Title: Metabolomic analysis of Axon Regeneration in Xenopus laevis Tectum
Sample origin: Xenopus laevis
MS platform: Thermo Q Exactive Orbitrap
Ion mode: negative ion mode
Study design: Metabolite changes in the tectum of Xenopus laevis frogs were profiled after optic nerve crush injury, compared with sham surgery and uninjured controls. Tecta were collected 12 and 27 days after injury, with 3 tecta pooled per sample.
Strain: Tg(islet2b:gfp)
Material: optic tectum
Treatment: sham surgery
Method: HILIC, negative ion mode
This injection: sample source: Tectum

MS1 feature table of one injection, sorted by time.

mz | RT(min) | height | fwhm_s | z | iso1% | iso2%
105.018 | 3.34 | 2.1e4 | 10 | - | - | -
158.846 | 3.34 | 1.7e4 | 5 | - | - | -
259.001 | 3.34 | 1.0e4 | 34 | - | - | -
518.075 | 3.34 | 8.1e3 | 16 | - | - | -
179.863 | 3.34 | 5.7e3 | 10 | - | - | -
82.971 | 3.36 | 1.4e5 | 6 | - | - | -
173.084 | 3.36 | 5.5e4 | 6 | - | - | -
159.869 | 3.36 | 2.8e4 | 7 | - | - | -
128.959 | 3.38 | 1.9e4 | 8 | - | - | -
138.859 | 3.43 | 1.0e5 | 9 | - | - | -
162.982 | 3.43 | 1.0e5 | 5 | - | - | -
190.928 | 3.43 | 8.2e4 | 12 | - | - | -
112.982 | 3.43 | 2.0e4 | 5 | - | - | -
132.864 | 3.43 | 1.2e4 | 6 | - | - | -
498.280 | 3.43 | 6.4e3 | 10 | - | - | -
352.073 | 3.48 | 6.9e4 | 27 | - | - | -
68.994 | 3.48 | 6.5e4 | 13 | - | - | -
163.985 | 3.48 | 6.0e3 | 13 | - | - | -
172.083 | 3.50 | 7.7e4 | 5 | - | - | -
158.846 | 3.50 | 4.7e4 | 6 | - | - | -
156.056 | 3.50 | 4.5e4 | 4 | - | - | -
172.081 | 3.50 | 1.8e4 | 4 | - | - | -
220.100 | 3.50 | 1.2e4 | 5 | - | - | -
192.051 | 3.50 | 9.6e3 | 7 | - | - | -
433.236 | 3.50 | 9.0e3 | 5 | - | - | -
288.088 | 3.50 | 7.6e3 | 13 | - | - | -
173.084 | 3.52 | 1.3e5 | 5 | - | - | -
190.928 | 3.52 | 1.3e5 | 8 | - | - | -
172.084 | 3.52 | 7.1e4 | 10 | - | - | -
255.822 | 3.52 | 7.0e4 | 5 | - | - | -
232.109 | 3.52 | 5.1e4 | 5 | - | - | -
345.184 | 3.52 | 4.6e4 | 5 | 1 | 24 | -
135.970 | 3.52 | 2.7e4 | 8 | - | - | -
259.050 | 3.52 | 2.4e4 | 5 | - | - | -
392.193 | 3.52 | 2.2e4 | 5 | - | - | -
259.816 | 3.52 | 2.1e4 | 5 | - | - | -
118.014 | 3.52 | 1.6e4 | 5 | - | - | -
102.956 | 3.52 | 1.4e4 | 4 | - | - | -
789.572 | 3.52 | 1.2e4 | 7 | - | - | -
172.109 | 3.52 | 1.0e4 | 8 | - | - | -
789.550 | 3.52 | 6.0e3 | 7 | - | - | -
91.876 | 3.52 | 5.9e3 | 9 | - | - | -
178.977 | 3.55 | 1.4e5 | 9 | - | - | -
148.952 | 3.57 | 1.5e4 | 12 | - | - | -
158.846 | 3.59 | 5.4e4 | 4 | - | - | -
139.001 | 3.59 | 4.4e4 | 4 | - | - | -
173.084 | 3.61 | 1.0e5 | 8 | - | - | -
68.994 | 3.61 | 8.1e4 | 15 | - | - | -
107.993 | 3.61 | 4.1e4 | 20 | - | - | -
265.148 | 3.61 | 1.7e4 | 15 | - | - | -
98.906 | 3.61 | 1.2e4 | 14 | - | - | -
287.152 | 3.61 | 1.0e4 | 9 | - | - | -
217.865 | 3.61 | 6.3e3 | 20 | - | - | -
441.682 | 3.62 | 1.3e5 | 4 | - | - | -
439.685 | 3.62 | 1.3e5 | 4 | - | - | -
196.811 | 3.62 | 1.3e5 | 5 | - | - | -
345.184 | 3.62 | 1.1e5 | 4 | 1 | 22 | -
148.007 | 3.62 | 1.1e5 | 4 | - | - | -
159.869 | 3.62 | 1.0e5 | 5 | - | - | -
232.109 | 3.62 | 1.0e5 | 5 | 1 | 14 | -
125.899 | 3.62 | 9.9e4 | 4 | - | - | -
200.805 | 3.62 | 9.2e4 | 8 | - | - | -
186.002 | 3.62 | 9.1e4 | 4 | - | - | -
443.679 | 3.62 | 9.1e4 | 4 | - | - | -
178.815 | 3.62 | 8.9e4 | 5 | - | - | -
105.018 | 3.62 | 8.8e4 | 8 | - | - | -
246.125 | 3.62 | 7.8e4 | 5 | 1 | 18 | -
135.970 | 3.62 | 7.7e4 | 4 | - | - | -
328.128 | 3.62 | 7.7e4 | 5 | 1 | 18 | -
203.799 | 3.62 | 7.2e4 | 7 | - | - | -
219.855 | 3.62 | 7.1e4 | 4 | - | - | -
191.855 | 3.62 | 6.9e4 | 4 | - | - | -
176.817 | 3.62 | 6.9e4 | 5 | - | - | -
197.803 | 3.62 | 6.8e4 | 5 | - | - | -
300.097 | 3.62 | 6.6e4 | 4 | - | - | -
221.852 | 3.62 | 6.6e4 | 5 | - | - | -
260.141 | 3.62 | 6.6e4 | 6 | 1 | 16 | -
386.075 | 3.62 | 6.4e4 | 13 | 1 | 23 | -
309.959 | 3.62 | 6.3e4 | 5 | 1 | 15 | -
125.898 | 3.62 | 6.3e4 | 5 | - | - | -
250.112 | 3.62 | 5.8e4 | 4 | 1 | 7 | 35
259.817 | 3.62 | 5.7e4 | 4 | - | - | -
437.688 | 3.62 | 5.7e4 | 4 | - | - | -
293.090 | 3.62 | 5.5e4 | 4 | - | - | -
195.806 | 3.62 | 4.9e4 | 6 | - | - | -
224.803 | 3.62 | 4.6e4 | 5 | - | - | -
142.896 | 3.62 | 4.5e4 | 23 | - | - | -
164.004 | 3.62 | 4.5e4 | 4 | - | - | -
284.081 | 3.62 | 4.4e4 | 4 | - | - | -
219.091 | 3.62 | 4.1e4 | 4 | - | - | -
298.097 | 3.62 | 4.1e4 | 5 | 1 | 27 | -
105.959 | 3.62 | 4.0e4 | 13 | - | - | -
236.096 | 3.62 | 4.0e4 | 13 | 1 | 20 | -
126.935 | 3.62 | 3.9e4 | 26 | - | - | -
214.880 | 3.62 | 3.8e4 | 5 | - | - | -
191.000 | 3.62 | 3.8e4 | 4 | - | - | -
127.896 | 3.62 | 3.7e4 | 4 | - | - | -
136.909 | 3.62 | 3.7e4 | 4 | - | - | -
270.066 | 3.62 | 3.6e4 | 5 | - | - | -
118.014 | 3.62 | 3.4e4 | 13 | - | - | -
159.845 | 3.62 | 3.2e4 | 7 | - | - | -
102.956 | 3.62 | 3.1e4 | 5 | - | - | -
110.999 | 3.62 | 3.0e4 | 5 | - | - | -
218.817 | 3.62 | 3.0e4 | 6 | - | - | -
177.844 | 3.62 | 3.0e4 | 5 | - | - | -
469.713 | 3.62 | 3.0e4 | 5 | - | - | -
231.071 | 3.62 | 2.8e4 | 5 | - | - | -
300.032 | 3.62 | 2.5e4 | 4 | - | - | -
180.812 | 3.62 | 2.5e4 | 5 | - | - | -
178.880 | 3.62 | 2.5e4 | 4 | - | - | -
128.932 | 3.62 | 2.5e4 | 21 | - | - | -
287.078 | 3.62 | 2.4e4 | 5 | - | - | -
222.830 | 3.62 | 2.4e4 | 4 | - | - | -
243.755 | 3.62 | 2.4e4 | 5 | - | - | -
224.827 | 3.62 | 2.4e4 | 4 | - | - | -
277.131 | 3.62 | 2.4e4 | 8 | - | - | -
249.100 | 3.62 | 2.3e4 | 13 | - | - | -
209.062 | 3.62 | 2.3e4 | 8 | - | - | -
132.871 | 3.62 | 2.3e4 | 7 | - | - | -
163.846 | 3.62 | 2.3e4 | 9 | - | - | -
263.115 | 3.62 | 2.2e4 | 6 | - | - | -
169.874 | 3.62 | 2.2e4 | 5 | - | - | -
220.814 | 3.62 | 2.2e4 | 4 | - | - | -
141.867 | 3.62 | 2.2e4 | 4 | - | - | -
129.975 | 3.62 | 2.1e4 | 6 | - | - | -
408.180 | 3.62 | 2.0e4 | 5 | - | - | -
321.103 | 3.62 | 2.0e4 | 13 | - | - | -
203.844 | 3.62 | 1.9e4 | 7 | - | - | -
264.136 | 3.62 | 1.9e4 | 4 | - | - | -
161.849 | 3.62 | 1.9e4 | 6 | - | - | -
202.802 | 3.62 | 1.9e4 | 8 | - | - | -
144.893 | 3.62 | 1.9e4 | 6 | - | - | -
138.005 | 3.62 | 1.8e4 | 7 | - | - | -
128.877 | 3.62 | 1.8e4 | 8 | - | - | -
318.088 | 3.62 | 1.8e4 | 5 | - | - | -
210.824 | 3.62 | 1.8e4 | 5 | - | - | -
119.993 | 3.62 | 1.7e4 | 5 | - | - | -
144.056 | 3.62 | 1.7e4 | 7 | - | - | -
182.022 | 3.62 | 1.7e4 | 4 | - | - | -
471.710 | 3.62 | 1.6e4 | 5 | - | - | -
180.878 | 3.62 | 1.6e4 | 12 | - | - | -
368.085 | 3.62 | 1.6e4 | 4 | - | - | -
302.029 | 3.62 | 1.6e4 | 5 | - | - | -
92.927 | 3.62 | 1.6e4 | 12 | - | - | -
131.035 | 3.62 | 1.4e4 | 4 | - | - | -
110.898 | 3.62 | 1.4e4 | 5 | - | - | -
143.864 | 3.62 | 1.4e4 | 5 | - | - | -
87.730 | 3.62 | 1.4e4 | 6 | - | - | -
240.856 | 3.62 | 1.3e4 | 15 | - | - | -
87.734 | 3.62 | 1.3e4 | 9 | - | - | -
174.864 | 3.62 | 1.3e4 | 6 | - | - | -
454.677 | 3.62 | 1.3e4 | 9 | - | - | -
197.889 | 3.62 | 1.3e4 | 4 | - | - | -
256.822 | 3.62 | 1.2e4 | 8 | - | - | -
136.865 | 3.62 | 1.2e4 | 5 | - | - | -
138.019 | 3.62 | 1.2e4 | 4 | - | - | -
194.915 | 3.62 | 1.2e4 | 4 | - | - | -
433.237 | 3.62 | 1.2e4 | 6 | - | - | -
308.172 | 3.62 | 1.1e4 | 8 | - | - | -
140.912 | 3.62 | 1.1e4 | 5 | - | - | -
191.931 | 3.62 | 1.1e4 | 5 | - | - | -
152.925 | 3.62 | 1.1e4 | 15 | - | - | -
146.908 | 3.62 | 1.1e4 | 13 | - | - | -
132.908 | 3.62 | 1.1e4 | 8 | - | - | -
124.954 | 3.62 | 1.0e4 | 5 | - | - | -
163.908 | 3.62 | 9.8e3 | 9 | - | - | -
248.974 | 3.62 | 9.4e3 | 7 | - | - | -
182.810 | 3.62 | 9.4e3 | 5 | - | - | -
87.732 | 3.62 | 9.4e3 | 13 | - | - | -
350.008 | 3.62 | 9.2e3 | 14 | - | - | -
267.953 | 3.62 | 9.2e3 | 5 | - | - | -
245.793 | 3.62 | 9.0e3 | 6 | - | - | -
148.906 | 3.62 | 9.0e3 | 4 | - | - | -
992.802 | 3.62 | 8.5e3 | 6 | - | - | -
116.024 | 3.62 | 8.0e3 | 7 | - | - | -
206.944 | 3.62 | 7.9e3 | 13 | - | - | -
116.928 | 3.62 | 7.4e3 | 12 | - | - | -
150.941 | 3.62 | 7.4e3 | 8 | - | - | -
319.979 | 3.62 | 7.3e3 | 7 | - | - | -
267.749 | 3.62 | 7.2e3 | 5 | - | - | -
87.728 | 3.62 | 7.1e3 | 7 | - | - | -
211.831 | 3.62 | 7.1e3 | 8 | - | - | -
419.221 | 3.62 | 7.0e3 | 4 | - | - | -
432.583 | 3.62 | 6.9e3 | 10 | - | - | -
144.991 | 3.66 | 7.3e4 | 73 | - | - | -
194.988 | 3.66 | 3.6e4 | 25 | - | - | -
294.983 | 3.66 | 2.6e4 | 76 | - | - | -
87.731 | 3.66 | 9.1e3 | 13 | - | - | -
226.978 | 3.66 | 8.4e3 | 17 | - | - | -
209.004 | 3.66 | 7.9e3 | 6 | - | - | -
100.904 | 3.66 | 6.5e3 | 18 | - | - | -
137.008 | 3.69 | 3.7e4 | 8 | - | - | -
789.583 | 3.69 | 1.3e4 | 14 | - | - | -
107.993 | 3.73 | 4.4e4 | 8 | - | - | -
223.850 | 3.73 | 1.7e4 | 6 | - | - | -
130.956 | 3.73 | 1.1e4 | 6 | - | - | -
104.953 | 3.73 | 9.5e3 | 17 | - | - | -
498.280 | 3.73 | 7.0e3 | 9 | - | - | -
180.899 | 3.75 | 1.5e5 | 4 | - | - | -
172.091 | 3.75 | 1.4e5 | 5 | - | - | -
255.823 | 3.75 | 1.4e5 | 4 | - | - | -
172.084 | 3.75 | 1.3e5 | 6 | - | - | -
170.870 | 3.75 | 1.2e5 | 5 | - | - | -
128.959 | 3.75 | 1.1e5 | 4 | - | - | -
174.094 | 3.75 | 1.1e5 | 5 | - | - | -
166.833 | 3.75 | 1.0e5 | 4 | - | - | -
156.056 | 3.75 | 9.7e4 | 4 | - | - | -
209.834 | 3.75 | 8.3e4 | 4 | - | - | -
172.867 | 3.75 | 8.3e4 | 4 | - | - | -
186.002 | 3.75 | 7.1e4 | 7 | - | - | -
180.973 | 3.75 | 7.0e4 | 4 | - | - | -
260.141 | 3.75 | 6.9e4 | 5 | - | - | -
191.855 | 3.75 | 6.9e4 | 4 | - | - | -
221.852 | 3.75 | 6.6e4 | 3 | - | - | -
443.679 | 3.75 | 6.5e4 | 4 | - | - | -
215.138 | 3.75 | 6.5e4 | 4 | - | - | -
155.970 | 3.75 | 6.0e4 | 6 | - | - | -
219.855 | 3.75 | 5.7e4 | 4 | - | - | -
201.122 | 3.75 | 5.3e4 | 12 | - | - | -
224.804 | 3.75 | 5.2e4 | 5 | - | - | -
132.870 | 3.75 | 5.2e4 | 5 | - | - | -
172.082 | 3.75 | 5.0e4 | 6 | - | - | -
139.001 | 3.75 | 4.7e4 | 5 | - | - | -
222.080 | 3.75 | 4.7e4 | 13 | - | - | -
206.013 | 3.75 | 4.6e4 | 13 | - | - | -
437.688 | 3.75 | 4.6e4 | 4 | - | - | -
259.817 | 3.75 | 4.3e4 | 4 | - | - | -
314.113 | 3.75 | 4.3e4 | 12 | - | - | -
382.164 | 3.75 | 4.2e4 | 4 | - | - | -
231.932 | 3.75 | 3.9e4 | 4 | - | - | -
185.865 | 3.75 | 3.9e4 | 5 | - | - | -
248.961 | 3.75 | 3.3e4 | 4 | - | - | -
204.944 | 3.75 | 3.3e4 | 6 | - | - | -
174.088 | 3.75 | 3.1e4 | 4 | - | - | -
192.929 | 3.75 | 3.1e4 | 6 | - | - | -
241.758 | 3.75 | 2.9e4 | 12 | - | - | -
159.845 | 3.75 | 2.9e4 | 4 | - | - | -
226.802 | 3.75 | 2.9e4 | 12 | - | - | -
177.844 | 3.75 | 2.7e4 | 4 | - | - | -
157.967 | 3.75 | 2.7e4 | 4 | - | - | -
245.948 | 3.75 | 2.6e4 | 4 | - | - | -
159.878 | 3.75 | 2.6e4 | 5 | - | - | -
172.075 | 3.75 | 2.6e4 | 8 | - | - | -
172.095 | 3.75 | 2.6e4 | 6 | - | - | -
126.880 | 3.75 | 2.6e4 | 4 | - | - | -
172.147 | 3.75 | 2.5e4 | 8 | - | - | -
141.867 | 3.75 | 2.5e4 | 4 | - | - | -
129.975 | 3.75 | 2.4e4 | 15 | - | - | -
287.078 | 3.75 | 2.4e4 | 4 | - | - | -
445.676 | 3.75 | 2.4e4 | 5 | - | - | -
220.100 | 3.75 | 2.3e4 | 4 | - | - | -
171.870 | 3.75 | 2.2e4 | 4 | - | - | -
179.841 | 3.75 | 2.2e4 | 5 | - | - | -
238.858 | 3.75 | 2.1e4 | 4 | - | - | -
118.930 | 3.75 | 2.1e4 | 12 | - | - | -
172.066 | 3.75 | 2.1e4 | 5 | - | - | -
316.949 | 3.75 | 2.1e4 | 12 | - | - | -
157.862 | 3.75 | 2.0e4 | 6 | - | - | -
325.185 | 3.75 | 2.0e4 | 19 | - | - | -
239.760 | 3.75 | 2.0e4 | 12 | - | - | -
423.208 | 3.75 | 1.8e4 | 14 | - | - | -
172.027 | 3.75 | 1.8e4 | 6 | - | - | -
165.836 | 3.75 | 1.8e4 | 4 | - | - | -
257.047 | 3.75 | 1.8e4 | 4 | - | - | -
308.964 | 3.75 | 1.7e4 | 13 | - | - | -
248.887 | 3.75 | 1.6e4 | 4 | - | - | -
408.180 | 3.75 | 1.6e4 | 6 | - | - | -
411.654 | 3.75 | 1.6e4 | 14 | - | - | -
145.941 | 3.75 | 1.6e4 | 4 | - | - | -
208.827 | 3.75 | 1.5e4 | 5 | - | - | -
131.035 | 3.75 | 1.5e4 | 4 | - | - | -
236.081 | 3.75 | 1.4e4 | 5 | - | - | -
220.098 | 3.75 | 1.4e4 | 6 | - | - | -
218.099 | 3.75 | 1.4e4 | 7 | - | - | -
216.877 | 3.75 | 1.3e4 | 12 | - | - | -
213.803 | 3.75 | 1.3e4 | 5 | - | - | -
211.806 | 3.75 | 1.3e4 | 4 | - | - | -
182.900 | 3.75 | 1.3e4 | 4 | - | - | -
159.859 | 3.75 | 1.3e4 | 4 | - | - | -
87.729 | 3.75 | 1.3e4 | 4 | - | - | -
272.063 | 3.75 | 1.3e4 | 13 | - | - | -
143.864 | 3.75 | 1.1e4 | 4 | - | - | -
174.864 | 3.75 | 1.1e4 | 6 | - | - | -
215.868 | 3.75 | 1.1e4 | 24 | - | - | -
208.070 | 3.75 | 1.1e4 | 4 | - | - | -
311.956 | 3.75 | 1.0e4 | 20 | - | - | -
158.072 | 3.75 | 9.3e3 | 6 | - | - | -
258.820 | 3.75 | 9.2e3 | 3 | - | - | -
348.011 | 3.75 | 9.1e3 | 16 | - | - | -
245.753 | 3.75 | 8.2e3 | 4 | - | - | -
94.924 | 3.75 | 7.3e3 | 12 | - | - | -
87.733 | 3.75 | 7.1e3 | 8 | - | - | -
296.998 | 3.75 | 6.7e3 | 6 | - | - | -
212.979 | 3.83 | 1.2e5 | 17 | - | - | -
438.244 | 3.83 | 6.9e3 | 7 | - | - | -
172.867 | 3.85 | 1.5e5 | 4 | - | - | -
148.007 | 3.85 | 1.3e5 | 4 | - | - | -
178.815 | 3.85 | 1.3e5 | 4 | - | - | -
125.899 | 3.85 | 1.3e5 | 4 | - | - | -
146.938 | 3.85 | 1.3e5 | 4 | - | - | -
159.869 | 3.85 | 1.3e5 | 4 | - | - | -
191.855 | 3.85 | 1.2e5 | 3 | - | - | -
186.002 | 3.85 | 1.2e5 | 4 | - | - | -
156.056 | 3.85 | 1.2e5 | 4 | 1 | 8 | -
439.685 | 3.85 | 1.2e5 | 4 | - | - | -
105.018 | 3.85 | 1.1e5 | 5 | - | - | -
157.871 | 3.85 | 1.1e5 | 5 | - | - | -
176.817 | 3.85 | 1.0e5 | 4 | - | - | -
209.834 | 3.85 | 1.0e5 | 4 | - | - | -
135.970 | 3.85 | 9.7e4 | 6 | - | - | -
345.184 | 3.85 | 9.0e4 | 4 | 1 | 20 | -
227.794 | 3.85 | 8.9e4 | 4 | 1 | 16 | 21
125.898 | 3.85 | 8.7e4 | 4 | - | - | -
441.682 | 3.85 | 8.6e4 | 4 | - | - | -
219.855 | 3.85 | 8.3e4 | 4 | - | - | -
185.865 | 3.85 | 8.1e4 | 3 | - | - | -
179.902 | 3.85 | 8.0e4 | 4 | - | - | -
182.896 | 3.85 | 7.7e4 | 4 | - | - | -
139.001 | 3.85 | 7.7e4 | 4 | - | - | -
136.909 | 3.85 | 7.1e4 | 4 | - | - | -
214.880 | 3.85 | 7.0e4 | 4 | - | - | -
328.129 | 3.85 | 6.7e4 | 4 | - | - | -
222.080 | 3.85 | 5.9e4 | 4 | - | - | -
204.944 | 3.85 | 5.7e4 | 4 | - | - | -
443.679 | 3.85 | 5.6e4 | 4 | - | - | -
298.097 | 3.85 | 5.6e4 | 4 | - | - | -
206.013 | 3.85 | 5.4e4 | 4 | - | - | -
309.959 | 3.85 | 5.4e4 | 4 | - | - | -
250.112 | 3.85 | 5.3e4 | 4 | - | - | -
386.075 | 3.85 | 5.3e4 | 16 | - | - | -
142.896 | 3.85 | 5.3e4 | 4 | - | - | -
293.090 | 3.85 | 5.1e4 | 4 | - | - | -
180.973 | 3.85 | 5.0e4 | 4 | - | - | -
126.880 | 3.85 | 5.0e4 | 4 | - | - | -
231.932 | 3.85 | 4.9e4 | 4 | - | - | -
159.845 | 3.85 | 4.9e4 | 4 | - | - | -
169.874 | 3.85 | 4.8e4 | 4 | - | - | -
236.096 | 3.85 | 4.8e4 | 4 | - | - | -
118.930 | 3.85 | 4.8e4 | 4 | - | - | -
127.896 | 3.85 | 4.7e4 | 4 | - | - | -
259.817 | 3.85 | 4.6e4 | 3 | - | - | -
144.991 | 3.85 | 4.5e4 | 4 | - | - | -
249.100 | 3.85 | 4.1e4 | 4 | - | - | -
437.688 | 3.85 | 4.1e4 | 5 | - | - | -
284.081 | 3.85 | 4.0e4 | 4 | - | - | -
145.941 | 3.85 | 4.0e4 | 4 | - | - | -
105.959 | 3.85 | 3.9e4 | 4 | - | - | -
177.844 | 3.85 | 3.8e4 | 4 | - | - | -
159.878 | 3.85 | 3.7e4 | 4 | - | - | -
171.871 | 3.85 | 3.6e4 | 4 | - | - | -
270.066 | 3.85 | 3.6e4 | 4 | - | - | -
153.992 | 3.85 | 3.5e4 | 4 | - | - | -
141.867 | 3.85 | 3.4e4 | 4 | - | - | -
107.993 | 3.85 | 3.4e4 | 4 | - | - | -
245.948 | 3.85 | 3.4e4 | 4 | - | - | -
188.933 | 3.85 | 3.3e4 | 4 | - | - | -
208.827 | 3.85 | 3.3e4 | 6 | - | - | -
258.916 | 3.85 | 3.2e4 | 4 | - | - | -
445.677 | 3.85 | 3.2e4 | 5 | - | - | -
220.814 | 3.85 | 3.2e4 | 4 | - | - | -
241.758 | 3.85 | 3.2e4 | 4 | - | - | -
118.004 | 3.85 | 3.2e4 | 4 | - | - | -
110.999 | 3.85 | 3.1e4 | 4 | - | - | -
222.830 | 3.85 | 3.0e4 | 4 | - | - | -
181.900 | 3.85 | 3.0e4 | 3 | - | - | -
128.877 | 3.85 | 2.9e4 | 5 | - | - | -
164.004 | 3.85 | 2.9e4 | 4 | - | - | -
224.827 | 3.85 | 2.9e4 | 4 | - | - | -
218.817 | 3.85 | 2.9e4 | 4 | - | - | -
102.956 | 3.85 | 2.8e4 | 4 | - | - | -
243.756 | 3.85 | 2.8e4 | 4 | - | - | -
161.875 | 3.85 | 2.8e4 | 9 | - | - | -
182.988 | 3.85 | 2.7e4 | 4 | - | - | -
210.824 | 3.85 | 2.7e4 | 4 | - | - | -
162.902 | 3.85 | 2.7e4 | 4 | - | - | -
179.841 | 3.85 | 2.7e4 | 4 | - | - | -
211.806 | 3.85 | 2.7e4 | 5 | - | - | -
143.864 | 3.85 | 2.7e4 | 5 | - | - | -
135.075 | 3.85 | 2.6e4 | 4 | - | - | -
277.131 | 3.85 | 2.4e4 | 4 | - | - | -
121.004 | 3.85 | 2.4e4 | 4 | - | - | -
213.803 | 3.85 | 2.3e4 | 4 | - | - | -
248.961 | 3.85 | 2.2e4 | 5 | - | - | -
194.915 | 3.85 | 2.2e4 | 5 | - | - | -
263.116 | 3.85 | 2.2e4 | 3 | - | - | -
209.062 | 3.85 | 2.2e4 | 4 | - | - | -
203.947 | 3.85 | 2.2e4 | 4 | - | - | -
178.880 | 3.85 | 2.0e4 | 4 | - | - | -
252.109 | 3.85 | 2.0e4 | 4 | - | - | -
75.008 | 3.85 | 2.0e4 | 4 | - | - | -
321.103 | 3.85 | 2.0e4 | 4 | - | - | -
203.844 | 3.85 | 2.0e4 | 7 | - | - | -
216.877 | 3.85 | 2.0e4 | 4 | - | - | -
506.709 | 3.85 | 1.9e4 | 4 | - | - | -
287.079 | 3.85 | 1.9e4 | 4 | - | - | -
248.887 | 3.85 | 1.9e4 | 4 | - | - | -
300.032 | 3.85 | 1.9e4 | 4 | - | - | -
174.864 | 3.85 | 1.9e4 | 9 | - | - | -
119.946 | 3.85 | 1.8e4 | 5 | - | - | -
244.807 | 3.85 | 1.8e4 | 5 | - | - | -
